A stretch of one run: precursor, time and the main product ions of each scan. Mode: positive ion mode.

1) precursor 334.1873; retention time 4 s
317.129 100
101.069 40
171.163 38
97.122 35
113.121 31
316.171 31
299.201 30
169.148 29
115.040 26
149.070 20
109.062 17
167.125 17
157.046 17
111.131 15
257.137 14
141.105 13
123.019 13
229.038 13
131.067 10
271.118 9
125.103 8
204.168 8
185.161 8
155.167 8
289.249 8
143.146 7
187.056 7
225.104 6
173.074 6
183.071 6
85.105 6
239.151 5
249.111 5
139.114 5
207.141 5
165.200 5

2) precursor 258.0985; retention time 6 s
241.106 100
240.109 25
223.119 8
198.096 7
199.058 6
211.921 5
213.165 4
184.086 3
195.233 2
216.970 2
106.065 2

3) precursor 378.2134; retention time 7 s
360.112 100
99.044 74
97.065 72
101.060 52
113.061 49
286.181 43
103.036 43
138.993 43
348.089 40
129.899 35
154.106 34
129.071 33
179.001 33
181.092 33
301.830 32
209.929 31

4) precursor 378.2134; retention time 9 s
361.235 100
360.325 86
248.198 38
99.062 32
318.148 29
141.100 21
342.422 18
123.081 18
115.130 17
292.941 16
280.088 16
343.293 13
125.135 13
320.270 13
319.098 12
156.931 12
334.270 11
315.034 10
95.055 10
273.305 10
305.092 9
153.163 7
333.238 7
159.116 7
124.144 7
111.094 6
317.077 6
139.161 6
161.056 6
138.184 5
239.106 5
294.932 5
282.040 5
331.174 5
121.123 5
288.128 5

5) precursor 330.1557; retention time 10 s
313.135 100
312.355 26
253.116 17
295.154 15
186.035 13
207.099 11
267.222 10
285.178 9
169.155 8
271.139 7
270.196 6
272.068 6
145.150 6
286.046 6
249.198 5
287.099 5
182.100 5
255.130 4
254.217 4
258.234 4
242.143 4
296.006 4
181.056 4
180.116 3
311.231 3
284.031 3
235.227 3
138.103 3
153.128 3
186.817 3
211.042 3
245.074 2
167.193 2
235.983 2
268.118 2
164.967 2

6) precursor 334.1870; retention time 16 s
317.124 100
101.054 43
171.044 39
97.124 35
98.994 32
299.073 32
113.084 30
115.007 29
149.025 27
169.069 26
316.064 25
123.143 23
167.187 22
157.109 17
111.133 16
257.147 15
267.235 15
141.112 15
131.048 15
271.026 14
204.222 12
155.097 12
125.103 9
183.015 8
243.165 7
139.094 7
292.069 7
241.219 6
153.170 6
181.035 6
239.127 5
317.729 5
225.176 5
187.215 5
127.065 5
306.069 5

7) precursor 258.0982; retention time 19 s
241.099 100
240.198 25
223.156 11
213.111 7
216.987 4
198.096 4
177.112 3
199.188 3
214.116 3
216.191 3
186.161 2

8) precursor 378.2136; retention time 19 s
99.044 100
97.065 99
113.059 89
360.116 83
171.059 70
369.797 60
94.117 56
323.999 54
256.832 49

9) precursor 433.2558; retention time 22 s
415.223 100
416.222 82
320.921 33
372.921 32
375.096 23
275.020 21
313.108 20
389.120 17
289.141 16
322.817 16
141.096 14
345.158 12
401.367 12
387.120 12
397.080 11
398.234 11
399.395 10
318.876 9
371.248 9
285.139 9
209.118 8
359.152 8
348.202 8
197.119 8
297.181 8
227.128 8
331.138 7
369.376 7
346.132 7
211.080 7
351.086 7
123.101 6
261.203 6
149.081 6
219.121 5
362.310 5

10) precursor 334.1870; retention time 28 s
317.139 100
171.171 46
316.097 35
97.106 34
113.132 33
101.113 32
299.128 31
149.064 31
169.164 29
167.148 26
115.045 25
109.103 24
157.104 17
123.079 16
99.093 16
111.133 15
139.173 15
141.097 14
257.094 13
125.122 13
131.115 12
271.185 9
204.008 9
187.072 8
274.102 8
239.253 8
155.109 7
249.125 7
127.117 7
267.129 6
183.190 5
225.020 5
247.241 5
260.160 5
275.126 5
287.955 5

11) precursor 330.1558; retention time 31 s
330.152 100
313.231 35
312.375 9
253.076 5
267.152 4
295.125 4
186.175 3
169.062 3
285.152 2
207.153 2
213.132 2
283.988 2
270.227 2
255.099 2
272.150 2
181.199 2
244.959 1
258.202 1
241.078 1
145.087 1
289.087 1
300.131 1
248.150 1
176.984 1
285.764 1
123.106 1
271.246 1
215.130 1
138.182 1
220.116 1
153.128 1
141.058 1
197.086 1
97.093 1
198.179 1
211.178 1

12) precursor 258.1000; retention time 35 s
241.098 100
240.232 19
222.045 5
198.202 5
223.149 5
200.095 3
113.089 3
181.213 3
213.127 3
230.116 3
199.062 3
212.199 3

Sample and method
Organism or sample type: Homo sapiens
Acquired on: LTQ Velos ETD
Method: LC-MS/MS lipidomics, positive mode
Clinical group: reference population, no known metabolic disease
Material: cerebrospinal fluid
Study: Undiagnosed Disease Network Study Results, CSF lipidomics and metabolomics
